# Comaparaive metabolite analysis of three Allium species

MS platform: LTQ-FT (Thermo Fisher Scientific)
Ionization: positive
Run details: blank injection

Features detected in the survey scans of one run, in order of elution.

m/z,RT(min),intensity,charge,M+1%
557.171,7.48,1.8e4,-,-
377.041,7.51,2.8e4,-,-
408.140,7.51,2.1e4,-,-
563.055,7.51,1.8e4,-,-
215.011,7.51,1.1e4,-,-
224.012,7.54,3.7e4,-,-
435.169,7.58,2.7e4,-,-
483.153,7.58,2.6e4,-,-
811.377,7.58,1.4e4,-,-
198.185,7.58,1.3e4,-,-
378.026,7.58,1.2e4,-,-
609.290,7.61,5.8e4,-,-
583.205,7.61,2.5e4,-,-
1120.724,7.61,1.5e4,-,-
481.140,7.61,1.2e4,-,-
214.003,7.64,3.9e4,-,-
584.203,7.64,2.7e4,-,-
494.172,7.64,1.9e4,-,-
519.138,7.64,1.9e4,-,-
378.039,7.64,1.6e4,-,-
810.448,7.64,1.4e4,2,88
332.113,7.64,1.3e4,-,-
224.012,7.67,4.1e4,-,-
376.042,7.67,2.2e4,-,-
249.206,7.71,4.0e4,-,-
406.127,7.71,1.6e4,-,-
195.088,7.74,3.1e4,-,-
702.213,7.74,1.6e4,-,-
308.269,7.74,1.4e4,-,-
584.190,7.74,9.5e3,-,-
555.182,7.80,3.0e4,-,-
483.157,7.80,1.3e4,-,-
408.140,7.84,1.4e4,-,-
409.030,7.84,1.2e4,-,-
297.014,7.87,3.4e4,-,-
294.264,7.87,2.7e4,-,-
516.042,7.87,2.6e4,-,-
381.017,7.90,1.5e4,-,-
508.196,7.90,1.3e4,-,-
480.165,7.94,4.4e4,-,-
462.201,7.97,1.6e4,-,-
207.159,7.97,9.9e3,-,-
610.294,8.00,1.8e4,-,-
812.417,8.00,1.5e4,-,-
483.050,8.00,1.4e4,-,-
628.210,8.00,1.3e4,-,-
555.163,8.00,1.3e4,-,-
297.082,8.00,1.2e4,-,-
287.222,8.04,1.3e4,-,-
376.044,8.04,1.3e4,-,-
232.980,8.07,3.6e4,-,-
590.060,8.07,2.2e4,-,-
267.236,8.07,1.6e4,-,-
555.191,8.10,1.1e4,-,-
223.064,8.13,2.1e4,-,-
199.988,8.13,1.6e4,-,-
558.920,8.13,1.0e4,-,-
612.167,8.17,1.8e4,-,-
389.106,8.17,1.4e4,-,-
292.017,8.17,1.1e4,-,-
249.206,8.20,4.4e4,-,-
415.017,8.20,1.7e4,-,-
376.029,8.20,1.4e4,-,-
540.947,8.20,1.0e4,-,-
519.139,8.23,1.9e4,-,-
489.036,8.23,1.4e4,-,-
481.168,8.23,9.4e3,-,-
224.186,8.27,2.3e4,-,-
182.985,8.27,1.8e4,-,-
613.165,8.27,1.7e4,-,-
227.975,8.30,9.8e3,-,-
249.206,8.33,4.5e4,-,-
463.119,8.36,1.9e4,-,-
274.002,8.36,9.3e3,-,-
484.150,8.40,1.2e4,-,-
409.031,8.40,1.1e4,-,-
702.213,8.46,1.3e4,-,-
811.437,8.46,1.0e4,-,-
480.164,8.50,4.0e4,-,-
241.074,8.50,3.8e4,-,-
509.193,8.50,1.9e4,-,-
360.151,8.53,1.4e4,-,-
232.980,8.56,3.4e4,-,-
250.991,8.60,6.4e4,-,-
445.174,8.60,1.6e4,-,-
236.164,8.63,2.5e4,-,-
227.975,8.63,1.4e4,-,-
224.012,8.66,3.2e4,-,-
810.433,8.66,2.8e4,-,-
483.153,8.66,1.7e4,-,-
414.010,8.66,1.2e4,-,-
332.123,8.66,1.0e4,-,-
508.174,8.66,1.0e4,-,-
810.399,8.70,4.0e4,-,-
810.950,8.70,1.3e4,-,-
304.891,8.70,1.2e4,-,-
538.140,8.70,1.0e4,-,-
540.145,8.70,1.0e4,-,-
481.144,8.70,9.9e3,-,-
376.042,8.73,1.5e4,-,-
333.123,8.73,1.1e4,-,-
406.131,8.73,1.1e4,-,-
554.193,8.73,1.1e4,-,-
266.233,8.76,5.0e4,-,-
464.144,8.76,9.1e3,-,-
182.985,8.83,1.6e4,-,-
811.377,8.83,1.3e4,-,-
563.054,8.83,1.2e4,-,-
324.207,8.83,1.1e4,-,-
268.061,8.86,2.0e4,-,-
199.988,8.86,1.3e4,-,-
224.186,8.93,2.6e4,-,-
275.010,8.93,1.6e4,-,-
272.011,8.93,1.1e4,-,-
198.185,8.93,1.1e4,-,-
389.117,8.97,1.7e4,-,-
376.032,8.97,1.0e4,-,-
249.206,9.00,3.8e4,-,-
227.983,9.00,3.6e4,-,-
232.980,9.00,3.4e4,-,-
195.088,9.00,2.4e4,-,-
207.159,9.00,1.0e4,-,-
224.012,9.03,3.5e4,-,-
278.986,9.03,2.2e4,-,-
538.155,9.03,2.1e4,-,-
494.173,9.03,1.4e4,-,-
320.030,9.03,1.2e4,-,-
406.131,9.03,1.1e4,-,-
382.029,9.03,9.3e3,-,-
236.164,9.07,2.7e4,-,-
406.144,9.10,1.6e4,-,-
406.148,9.10,1.1e4,-,-
656.226,9.13,2.2e4,-,-
391.113,9.13,1.1e4,-,-
465.134,9.17,1.6e4,-,-
463.121,9.20,2.0e4,-,-
272.011,9.20,1.3e4,-,-
435.169,9.20,1.3e4,-,-
584.204,9.24,2.0e4,-,-
590.060,9.24,1.7e4,-,-
628.207,9.24,1.4e4,-,-
812.419,9.24,9.8e3,-,-
315.094,9.27,5.2e4,-,-
308.269,9.27,1.4e4,-,-
266.233,9.34,5.5e4,-,-
810.399,9.34,3.7e4,-,-
390.111,9.37,4.5e4,-,-
236.164,9.40,2.2e4,-,-
463.116,9.40,1.4e4,-,-
195.088,9.44,2.7e4,-,-
389.106,9.44,1.3e4,-,-
292.017,9.44,1.2e4,-,-
481.169,9.44,1.1e4,-,-
391.284,9.47,2.5e4,-,-
583.206,9.47,2.4e4,-,-
334.116,9.47,1.6e4,-,-
509.193,9.47,1.3e4,-,-
702.213,9.47,1.2e4,-,-
377.041,9.51,2.6e4,-,-
381.035,9.51,1.3e4,-,-
1120.728,9.51,1.2e4,-,-
537.165,9.51,1.1e4,-,-
610.294,9.54,1.8e4,-,-
304.248,9.54,1.6e4,-,-
223.064,9.54,1.2e4,-,-
558.585,9.57,1.1e4,-,-
483.157,9.61,1.1e4,-,-
480.165,9.64,3.0e4,-,-
489.036,9.64,1.1e4,-,-
811.378,9.67,9.8e3,-,-
232.980,9.71,3.4e4,-,-
267.236,9.71,1.3e4,-,-
195.088,9.74,2.6e4,-,-
445.120,9.81,2.3e4,-,-
274.007,9.84,6.3e4,-,-
379.038,9.84,3.0e4,-,-
223.525,9.88,9.5e3,-,-
182.985,9.91,1.9e4,-,-
227.975,9.94,2.1e4,-,-
540.947,9.97,1.4e4,-,-
391.113,9.97,1.1e4,-,-
333.123,10.01,1.0e4,-,-
554.154,10.01,9.2e3,-,-
195.088,10.11,3.2e4,-,-
241.074,10.11,2.1e4,-,-
204.967,10.11,1.3e4,-,-
316.096,10.11,1.1e4,-,-
376.042,10.18,1.6e4,-,-
818.413,10.18,1.1e4,-,-
308.269,10.21,1.5e4,-,-
558.584,10.21,1.4e4,-,-
406.143,10.21,1.3e4,-,-
489.035,10.21,9.5e3,-,-
236.164,10.24,2.8e4,-,-
445.120,10.24,2.4e4,1,30
227.975,10.24,2.3e4,-,-
371.101,10.24,1.6e4,-,-
249.206,10.28,3.8e4,-,-
463.136,10.35,2.2e4,-,-
287.222,10.35,1.1e4,-,-
810.950,10.35,1.0e4,-,-
250.991,10.41,5.9e4,-,-
294.264,10.41,1.9e4,-,-
232.980,10.45,3.4e4,-,-
266.232,10.51,4.8e4,-,-
236.164,10.51,2.8e4,-,-
278.985,10.51,2.8e4,-,-
249.207,10.51,2.8e4,-,-
554.184,10.51,2.0e4,-,-
228.991,10.51,1.6e4,-,-
462.200,10.51,1.3e4,-,-
389.105,10.51,1.1e4,-,-
811.436,10.51,1.0e4,-,-
195.088,10.55,2.5e4,-,-
1147.755,10.55,1.0e4,-,-
224.012,10.58,2.2e4,-,-
236.165,10.62,2.3e4,-,-
294.264,10.62,1.7e4,-,-
445.120,10.65,2.4e4,-,-
554.156,10.68,9.6e3,-,-
609.290,10.72,4.2e4,-,-
224.012,10.78,3.3e4,-,-
198.185,10.78,1.5e4,-,-
540.947,10.78,1.4e4,-,-
463.116,10.78,1.3e4,-,-
199.988,10.78,1.3e4,-,-
376.042,10.78,1.2e4,-,-
812.416,10.78,1.1e4,-,-
249.207,10.82,2.2e4,-,-
275.010,10.82,1.1e4,-,-
558.919,10.85,1.5e4,-,-
1120.726,10.85,1.1e4,-,-
182.985,10.89,1.4e4,-,-
272.011,10.92,1.2e4,-,-
377.041,10.96,2.5e4,-,-
279.159,10.99,1.8e4,-,-
236.184,11.02,2.1e4,-,-
389.116,11.02,1.1e4,-,-
371.101,11.06,1.5e4,-,-
509.193,11.06,1.0e4,-,-
376.030,11.06,9.4e3,-,-
182.985,11.09,1.9e4,-,-
465.134,11.09,1.2e4,-,-
612.167,11.13,1.7e4,-,-
232.980,11.16,3.8e4,-,-
462.201,11.16,9.8e3,-,-
227.983,11.19,2.9e4,-,-
195.088,11.19,2.8e4,-,-
1495.683,11.19,1.2e4,-,-
304.248,11.26,1.3e4,-,-
811.436,11.26,1.1e4,-,-
494.172,11.33,1.3e4,-,-
278.986,11.37,3.9e4,-,-
408.135,11.37,2.6e4,-,-
228.991,11.37,1.6e4,-,-
609.260,11.40,2.7e4,-,-
1147.755,11.40,1.0e4,-,-
540.145,11.43,9.1e3,-,-
537.162,11.47,1.6e4,-,-
445.120,11.54,2.3e4,-,-
227.983,11.57,2.7e4,-,-
516.042,11.57,1.2e4,-,-
519.139,11.60,1.3e4,-,-
316.092,11.64,1.3e4,-,-
275.010,11.64,1.3e4,-,-
555.174,11.67,6.5e4,-,-
406.145,11.71,9.4e3,-,-
391.284,11.74,2.6e4,-,-
463.136,11.74,1.7e4,-,-
702.213,11.78,9.4e3,-,-
266.232,11.81,5.4e4,-,-
306.999,11.81,3.5e4,-,-
249.206,11.81,3.5e4,-,-
278.985,11.81,3.4e4,-,-
241.074,11.81,2.2e4,-,-
279.159,11.81,1.8e4,-,-
308.269,11.81,1.2e4,-,-
509.193,11.81,1.1e4,-,-
232.980,11.88,3.2e4,-,-
1120.727,11.88,1.2e4,-,-
1147.752,11.88,1.1e4,-,-
224.012,11.91,4.6e4,-,-
227.983,11.98,3.7e4,-,-
480.166,11.98,1.9e4,-,-
294.264,11.98,1.6e4,-,-
199.988,11.98,1.3e4,-,-
227.983,12.05,3.8e4,-,-
195.088,12.05,3.1e4,-,-
1495.694,12.05,2.1e4,-,-
268.061,12.05,1.7e4,-,-
462.200,12.05,1.4e4,-,-
224.010,12.11,3.8e4,-,-
324.207,12.11,1.3e4,-,-
236.164,12.15,3.0e4,-,-
540.947,12.15,1.3e4,-,-
275.006,12.15,1.0e4,-,-
445.120,12.25,1.8e4,-,-
434.169,12.25,1.7e4,-,-
278.985,12.29,2.1e4,-,-
308.269,12.29,1.4e4,-,-
810.949,12.29,1.2e4,-,-
590.060,12.32,1.1e4,-,-
610.297,12.32,1.0e4,-,-
224.012,12.35,4.3e4,-,-
628.209,12.39,1.1e4,-,-
249.206,12.46,3.1e4,-,-
320.030,12.46,1.3e4,-,-
266.232,12.49,5.7e4,-,-
315.093,12.49,4.2e4,-,-
250.991,12.49,4.0e4,-,-
278.985,12.49,3.8e4,-,-
224.186,12.49,2.8e4,-,-
407.138,12.49,2.7e4,-,-
142.097,12.49,1.9e4,-,-
810.433,12.52,1.8e4,-,-
537.132,12.52,9.8e3,-,-
1147.750,12.59,1.6e4,-,-
811.377,12.59,1.5e4,-,-
378.025,12.59,1.1e4,-,-
812.417,12.62,1.4e4,-,-
276.003,12.66,9.5e3,-,-
224.012,12.69,4.7e4,-,-
268.061,12.69,1.9e4,-,-
275.010,12.69,1.6e4,-,-
537.129,12.73,9.6e3,-,-
590.060,12.76,1.4e4,-,-
1103.699,12.80,1.3e4,-,-
275.006,12.80,1.1e4,-,-
199.988,12.80,1.1e4,-,-
227.983,12.83,3.7e4,-,-
232.980,12.83,2.3e4,-,-
540.946,12.83,1.3e4,-,-
250.991,12.86,3.2e4,-,-
702.213,12.86,1.4e4,-,-
266.232,12.93,4.4e4,-,-
391.284,12.97,2.2e4,-,-
466.126,12.97,1.0e4,-,-
480.169,12.97,9.4e3,-,-
483.152,13.00,1.1e4,-,-
241.074,13.03,2.9e4,-,-
198.185,13.03,1.7e4,-,-
223.015,13.03,1.3e4,-,-
554.154,13.03,9.4e3,-,-
306.999,13.07,5.8e4,-,-
224.186,13.07,1.8e4,-,-
509.193,13.07,1.1e4,-,-
610.294,13.10,1.2e4,-,-
445.174,13.14,1.2e4,-,-
236.164,13.27,2.6e4,-,-
227.983,13.31,3.9e4,-,-
142.097,13.31,3.0e4,-,-
630.190,13.31,1.9e4,-,-
249.206,13.34,2.9e4,-,-
656.225,13.34,1.9e4,-,-
584.203,13.41,2.5e4,-,-
272.011,13.44,2.0e4,-,-
512.152,13.44,1.0e4,-,-
224.012,13.51,5.3e4,-,-
227.983,13.51,4.1e4,-,-
464.135,13.51,1.5e4,-,-
227.983,13.58,3.9e4,-,-
250.991,13.65,2.7e4,-,-
232.980,13.65,2.7e4,-,-
376.032,13.65,9.2e3,-,-
812.419,13.68,1.2e4,-,-
555.164,13.68,1.0e4,-,-
142.097,13.71,2.6e4,-,-
275.006,13.71,1.1e4,-,-
810.447,13.71,1.1e4,2,92
249.206,13.75,2.7e4,-,-
199.988,13.75,1.4e4,-,-
223.015,13.75,1.2e4,-,-
232.980,13.78,2.0e4,-,-
818.411,13.78,1.1e4,-,-
470.356,13.82,1.8e4,-,-
480.146,13.82,1.4e4,-,-
1147.075,13.85,1.4e4,-,-
376.032,13.85,1.1e4,-,-
224.186,13.88,2.2e4,-,-
445.119,13.88,1.2e4,-,-
315.093,13.92,3.0e4,-,-
198.185,13.92,1.4e4,-,-
628.206,13.92,9.5e3,-,-
391.108,13.95,1.3e4,-,-
481.161,13.99,2.2e4,-,-
302.020,14.02,1.8e4,-,-
275.010,14.02,1.7e4,-,-
353.022,14.02,1.3e4,-,-
190.071,14.02,9.3e3,-,-
554.184,14.06,1.8e4,-,-
332.119,14.06,1.0e4,-,-
554.156,14.06,9.0e3,-,-
142.097,14.09,2.9e4,-,-
509.187,14.12,1.5e4,-,-
272.011,14.16,1.2e4,-,-
702.212,14.16,9.0e3,-,-
227.983,14.19,4.1e4,-,-
267.236,14.19,1.4e4,-,-
480.163,14.23,1.4e4,-,-
558.919,14.23,9.6e3,-,-
